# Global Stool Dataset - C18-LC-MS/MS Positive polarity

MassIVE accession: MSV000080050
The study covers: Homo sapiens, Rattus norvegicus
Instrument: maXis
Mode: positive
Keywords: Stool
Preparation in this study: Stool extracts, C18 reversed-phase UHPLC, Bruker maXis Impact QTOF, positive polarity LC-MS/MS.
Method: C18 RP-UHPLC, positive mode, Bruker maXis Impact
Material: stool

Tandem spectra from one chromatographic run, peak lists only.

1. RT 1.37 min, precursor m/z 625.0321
dominant, 50-100%: 622.0284. major, 20-50%: 623.0302. minor, 5-20%: 477.9886 540.0045 558.0146. trace, 0-5%: 393.9706.

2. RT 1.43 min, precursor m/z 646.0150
dominant, 50-100%: 644.0101. minor, 5-20%: 340.9546 482.9885 484.5671 498.9615 514.4186 514.9554 515.0862 523.4493 543.1261 550.8544 573.7609 581.1852 588.9806.

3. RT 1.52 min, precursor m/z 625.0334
dominant, 50-100%: 622.0283. major, 20-50%: 623.0309. minor, 5-20%: 477.9897 540.0042 558.0144. trace, 0-5%: 393.9695 455.9850 475.9909.

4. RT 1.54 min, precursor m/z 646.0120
dominant, 50-100%: 644.0077. minor, 5-20%: 252.0632 282.0526 309.9879 372.8611 380.9084 400.2144 436.7817 439.3700 449.2685 501.1665 526.6745 566.3934 594.4161.

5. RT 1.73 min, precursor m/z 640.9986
dominant, 50-100%: 602.0217. major, 20-50%: 191.9598 309.9599 391.9999 455.9821 521.0410 526.4417 527.8751 540.0167 582.0115 603.0255 622.0331 623.3287 641.0026.

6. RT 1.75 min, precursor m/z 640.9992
dominant, 50-100%: 602.0203. major, 20-50%: 540.0062 603.0187. minor, 5-20%: 250.9186 393.9744 494.8395 523.8265 535.0754 537.9997 552.9043 582.0140 583.3964 601.8845 604.3599.

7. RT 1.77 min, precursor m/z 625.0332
dominant, 50-100%: 622.0281. major, 20-50%: 623.0314. minor, 5-20%: 393.9707 477.9870 540.0054. trace, 0-5%: 541.0078 558.0153.

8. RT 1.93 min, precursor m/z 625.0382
dominant, 50-100%: 622.0286. major, 20-50%: 623.0313. minor, 5-20%: 477.9880 540.0043 558.0143. trace, 0-5%: 475.9939.

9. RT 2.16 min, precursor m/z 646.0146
dominant, 50-100%: 644.0117. minor, 5-20%: 270.9029 369.8997 372.4238 393.9749 456.8818 480.7976 492.7901 498.7574 505.8063 507.2023 517.9600 646.0204. trace, 0-5%: 309.1556.

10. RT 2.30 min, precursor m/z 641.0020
dominant, 50-100%: 602.0197. major, 20-50%: 582.0101 603.0287. minor, 5-20%: 197.0451 328.9946 329.9906 375.3878 416.8908 447.0086 483.5786 487.9911 558.6981 637.9650 638.9648.

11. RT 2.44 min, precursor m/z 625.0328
dominant, 50-100%: 622.0275. major, 20-50%: 623.0304. minor, 5-20%: 477.9883 540.0040. trace, 0-5%: 393.9690 541.0079 558.0154.

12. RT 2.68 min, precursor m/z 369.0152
dominant, 50-100%: 81.9904 87.9959 130.9864 159.1320 201.0195 221.9368 243.0918 243.9295 265.9435 287.9483 288.9864 295.0676 310.0896 311.9465.
